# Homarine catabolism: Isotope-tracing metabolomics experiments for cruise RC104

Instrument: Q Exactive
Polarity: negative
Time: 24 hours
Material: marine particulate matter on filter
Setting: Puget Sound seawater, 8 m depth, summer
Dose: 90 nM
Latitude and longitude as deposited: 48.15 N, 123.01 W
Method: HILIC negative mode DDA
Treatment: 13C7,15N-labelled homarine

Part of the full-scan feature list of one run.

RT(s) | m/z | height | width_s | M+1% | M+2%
1375 | 283.8797 | 2.0e4 | 24 | - | -
1375 | 225.0887 | 1.6e4 | 13 | - | -
1375 | 306.8994 | 1.3e4 | 10 | - | -
1375 | 158.0156 | 1.2e4 | 11 | - | -
1376 | 112.9979 | 2.4e4 | 12 | - | -
1376 | 107.0601 | 2.0e4 | 37 | - | -
1376 | 271.9004 | 1.5e4 | 19 | - | -
1376 | 215.0821 | 1.5e4 | 16 | - | -
1376 | 113.0231 | 1.1e4 | 7 | - | -
1377 | 250.9218 | 2.2e4 | 17 | - | -
1377 | 187.9299 | 2.2e4 | 25 | - | -
1377 | 156.9385 | 1.9e4 | 73 | - | -
1377 | 212.0258 | 1.6e4 | 18 | - | -
1377 | 208.9405 | 1.4e4 | 17 | - | -
1377 | 273.9248 | 1.3e4 | 27 | - | -
1377 | 156.9073 | 1.3e4 | 12 | - | -
1379 | 61.9980 | 3.2e4 | 36 | - | -
1379 | 262.9013 | 2.1e4 | 62 | - | -
1380 | 211.2789 | 3.9e4 | 31 | - | -
1380 | 118.0077 | 3.4e4 | 44 | - | -
1380 | 134.9850 | 1.7e4 | 24 | - | -
1380 | 263.4018 | 1.4e4 | 15 | - | -
1381 | 231.0881 | 1.1e4 | 12 | - | -
1382 | 212.2362 | 3.3e4 | 15 | - | -
1382 | 215.9930 | 1.7e4 | 20 | - | -
1382 | 228.9332 | 1.5e4 | 11 | - | -
1382 | 215.0567 | 1.5e4 | 10 | - | -
1382 | 227.0573 | 1.5e4 | 15 | - | -
1383 | 207.9524 | 3.5e4 | 37 | - | -
1383 | 119.0476 | 1.7e4 | 44 | - | -
1383 | 229.0725 | 1.3e4 | 8 | - | -
1384 | 274.9090 | 1.7e4 | 14 | - | -
1386 | 190.9178 | 4.5e4 | 31 | - | -
1386 | 208.9491 | 4.4e4 | 308 | - | -
1386 | 263.9114 | 2.2e4 | 16 | - | -
1386 | 61.0255 | 2.1e4 | 26 | - | -
1386 | 229.9151 | 1.4e4 | 10 | - | -
1387 | 155.9993 | 2.0e4 | 11 | - | -
1387 | 125.0537 | 1.3e4 | 27 | - | -
1388 | 149.9616 | 6.0e4 | 94 | - | -
1388 | 192.9717 | 5.9e4 | 468 | - | -
1388 | 254.9124 | 1.9e4 | 10 | - | -
1388 | 156.9073 | 1.2e4 | 7 | - | -
1390 | 255.2326 | 7.2e4 | 15 | - | -
1390 | 131.9967 | 2.0e4 | 19 | - | -
1391 | 250.9218 | 2.2e4 | 11 | - | -
1391 | 92.9743 | 2.0e4 | 30 | - | -
1391 | 203.9282 | 1.4e4 | 17 | - | -
1391 | 212.1231 | 1.4e4 | 15 | - | -
1392 | 164.9384 | 5.7e4 | 91 | - | -
1392 | 174.9401 | 4.0e4 | 33 | - | -
1392 | 235.0831 | 2.5e4 | 10 | - | -
1392 | 61.0135 | 1.8e4 | 34 | - | -
1392 | 158.0543 | 1.7e4 | 6 | - | -
1392 | 61.0030 | 1.7e4 | 69 | - | -
1392 | 241.0837 | 1.4e4 | 10 | - | -
1393 | 150.9583 | 6.2e4 | 93 | - | -
1393 | 121.0588 | 2.4e4 | 22 | - | -
1394 | 138.9132 | 3.4e4 | 52 | - | -
1394 | 123.0663 | 2.7e4 | 19 | - | -
1394 | 270.0654 | 1.7e4 | 30 | - | -
1396 | 110.0363 | 1.5e4 | 14 | - | -
1397 | 149.0345 | 8.8e4 | 15 | - | -
1397 | 106.0478 | 3.1e4 | 37 | - | -
1397 | 109.0224 | 2.4e4 | 9 | - | -
1397 | 197.0673 | 1.9e4 | 5 | - | -
1397 | 90.0183 | 1.6e4 | 6 | - | -
1397 | 101.9819 | 1.5e4 | 9 | - | -
1398 | 116.9273 | 3.8e4 | 74 | - | -
1398 | 112.0265 | 2.2e4 | 16 | - | -
1398 | 136.0392 | 1.7e4 | 17 | - | -
1398 | 234.0991 | 1.7e4 | 18 | - | -
1398 | 110.0710 | 1.7e4 | 11 | - | -
1398 | 151.0138 | 1.6e4 | 8 | - | -
1398 | 198.0512 | 1.4e4 | 13 | - | -
1400 | 163.0696 | 2.6e4 | 20 | - | -
1400 | 188.0650 | 1.4e4 | 20 | - | -
1400 | 259.0945 | 1.3e4 | 14 | - | -
1401 | 157.0107 | 2.3e4 | 14 | - | -
1401 | 147.0382 | 1.1e4 | 14 | - | -
1402 | 246.9293 | 8.4e4 | 8 | - | -
1402 | 136.9389 | 6.3e4 | 8 | - | -
1402 | 98.9546 | 5.0e4 | 8 | - | -
1402 | 222.9142 | 4.9e4 | 5 | - | -
1402 | 142.9619 | 4.1e4 | 7 | - | -
1402 | 152.0341 | 1.6e4 | 16 | - | -
1404 | 80.0104 | 6.4e4 | 8 | - | -
1404 | 141.9651 | 5.7e4 | 7 | - | -
1404 | 102.9874 | 4.3e4 | 12 | - | -
1404 | 238.9481 | 3.8e4 | 10 | - | -
1404 | 114.9850 | 3.5e4 | 11 | - | -
1404 | 173.9766 | 2.5e4 | 14 | - | -
1404 | 112.9843 | 2.4e4 | 37 | - | -
1404 | 116.9583 | 2.3e4 | 38 | - | -
1404 | 143.0702 | 2.0e4 | 21 | - | -
1404 | 94.0114 | 1.6e4 | 11 | - | -
1405 | 152.9825 | 4.3e4 | 114 | - | -
1405 | 156.9073 | 2.0e4 | 10 | - | -
1405 | 119.0431 | 1.8e4 | 7 | - | -
1406 | 111.9877 | 1.7e4 | 16 | - | -
1407 | 222.9293 | 5.1e4 | 28 | - | -
1407 | 106.0158 | 2.8e4 | 22 | - | -
1407 | 87.0267 | 2.3e4 | 26 | - | -
1408 | 274.9216 | 1.9e4 | 7 | - | -
1409 | 147.0188 | 2.9e4 | 22 | - | -
1409 | 92.9660 | 2.5e4 | 39 | - | -
1409 | 262.9012 | 2.2e4 | 9 | - | -
1409 | 116.0191 | 2.1e4 | 43 | - | -
1409 | 179.0646 | 1.6e4 | 20 | - | -
1411 | 186.0664 | 3.0e4 | 29 | - | -
1411 | 168.9601 | 2.8e4 | 61 | - | -
1411 | 225.0887 | 2.5e4 | 29 | - | -
1411 | 241.0840 | 2.1e4 | 16 | - | -
1411 | 92.9743 | 1.9e4 | 12 | - | -
1411 | 283.6311 | 1.8e4 | 19 | - | -
1411 | 172.0701 | 1.3e4 | 8 | - | -
1412 | 143.0815 | 2.2e4 | 45 | - | -
1412 | 123.6596 | 1.6e4 | 8 | - | -
1413 | 228.0885 | 5.3e4 | 41 | - | -
1413 | 96.9761 | 3.7e4 | 58 | - | -
1413 | 227.0571 | 3.2e4 | 34 | - | -
1413 | 158.0713 | 3.0e4 | 46 | - | -
1413 | 124.0266 | 2.9e4 | 14 | - | -
1413 | 229.0726 | 2.9e4 | 40 | - | -
1413 | 125.0457 | 2.7e4 | 6 | - | -
1413 | 195.0878 | 2.4e4 | 29 | - | -
1413 | 175.0252 | 2.3e4 | 11 | - | -
1413 | 196.0622 | 2.0e4 | 15 | - | -
1413 | 61.0088 | 2.0e4 | 14 | - | -
1413 | 204.0409 | 1.8e4 | 7 | - | -
1414 | 163.0251 | 3.2e4 | 12 | - | -
1414 | 271.9003 | 2.3e4 | 7 | - | -
1414 | 264.9426 | 2.1e4 | 23 | - | -
1414 | 186.0513 | 1.9e4 | 9 | - | -
1414 | 75.0187 | 1.5e4 | 8 | - | -
1415 | 156.0404 | 7.3e4 | 27 | - | -
1415 | 106.0158 | 4.7e4 | 11 | - | -
1415 | 124.0028 | 2.3e4 | 16 | - | -
1416 | 185.0824 | 2.9e4 | 46 | - | -
1416 | 61.0027 | 2.9e4 | 25 | - | -
1416 | 163.0696 | 2.7e4 | 16 | - | -
1416 | 129.0446 | 2.3e4 | 14 | - | -
1418 | 211.2787 | 3.7e4 | 20 | - | -
1418 | 210.0778 | 3.2e4 | 35 | - | -
1419 | 180.9572 | 8.1e4 | 8 | - | -
1419 | 80.0104 | 7.9e4 | 7 | - | -
1419 | 216.0884 | 7.4e4 | 47 | - | -
1419 | 93.0190 | 4.1e4 | 20 | - | -
1419 | 149.0822 | 3.3e4 | 54 | - | -
1419 | 123.0664 | 2.8e4 | 21 | - | -
1419 | 162.0411 | 2.7e4 | 26 | - | -
1419 | 129.0657 | 2.7e4 | 27 | - | -
1419 | 155.0353 | 1.9e4 | 67 | - | -
1420 | 120.9710 | 5.8e4 | 139 | - | -
1420 | 90.0182 | 4.5e4 | 7 | - | -
1420 | 106.0476 | 4.0e4 | 29 | - | -
1420 | 161.0539 | 3.6e4 | 20 | - | -
1420 | 200.0934 | 3.0e4 | 38 | - | -
1420 | 103.0288 | 2.7e4 | 30 | - | -
1420 | 140.0535 | 2.6e4 | 8 | - | -
1421 | 106.0155 | 4.1e4 | 9 | - | -
1421 | 146.0460 | 3.6e4 | 19 | - | -
1421 | 108.0319 | 2.4e4 | 13 | - | -
1422 | 61.0360 | 5.6e4 | 37 | - | -
1422 | 134.9599 | 5.4e4 | 21 | - | -
1422 | 238.9482 | 3.0e4 | 7 | - | -
1422 | 150.0491 | 2.9e4 | 8 | - | -
1422 | 188.0650 | 2.3e4 | 17 | - | -
1423 | 93.0189 | 3.6e4 | 21 | - | -
1423 | 212.0175 | 2.9e4 | 34 | - | -
1423 | 157.0108 | 2.3e4 | 8 | - | -
1424 | 94.9629 | 7.7e4 | 112 | - | -
1424 | 226.0728 | 3.2e4 | 53 | - | -
1424 | 202.0615 | 2.8e4 | 16 | - | -
1424 | 149.0709 | 2.4e4 | 17 | - | -
1424 | 61.0046 | 2.1e4 | 13 | - | -
1427 | 158.0462 | 6.6e4 | 27 | - | -
1427 | 106.0159 | 6.5e4 | 16 | - | -
1427 | 173.0823 | 5.8e4 | 46 | - | -
1427 | 198.0778 | 5.3e4 | 36 | - | -
1427 | 193.0358 | 4.0e4 | 13 | - | -
1427 | 117.0290 | 3.6e4 | 22 | - | -
1427 | 132.0385 | 3.1e4 | 23 | - | -
1427 | 80.0125 | 3.0e4 | 22 | - | -
1427 | 229.0839 | 2.7e4 | 31 | - | -
1427 | 224.0672 | 2.4e4 | 12 | - | -
1427 | 190.0807 | 2.4e4 | 21 | - | -
1427 | 152.0341 | 2.3e4 | 14 | - | -
1427 | 97.0276 | 2.1e4 | 11 | - | -
1427 | 134.0460 | 2.0e4 | 6 | - | -
1427 | 210.0512 | 2.0e4 | 6 | - | -
1428 | 199.0618 | 5.3e4 | 53 | - | -
1428 | 161.0822 | 4.6e4 | 49 | - | -
1428 | 211.2787 | 4.2e4 | 7 | - | -
1428 | 230.1042 | 3.4e4 | 23 | - | -
1428 | 129.0909 | 3.2e4 | 22 | - | -
1428 | 183.0668 | 3.0e4 | 13 | - | -
1429 | 141.0488 | 2.3e4 | 9 | - | -
1429 | 106.0286 | 2.1e4 | 26 | - | -
1429 | 111.0437 | 2.0e4 | 14 | - | -
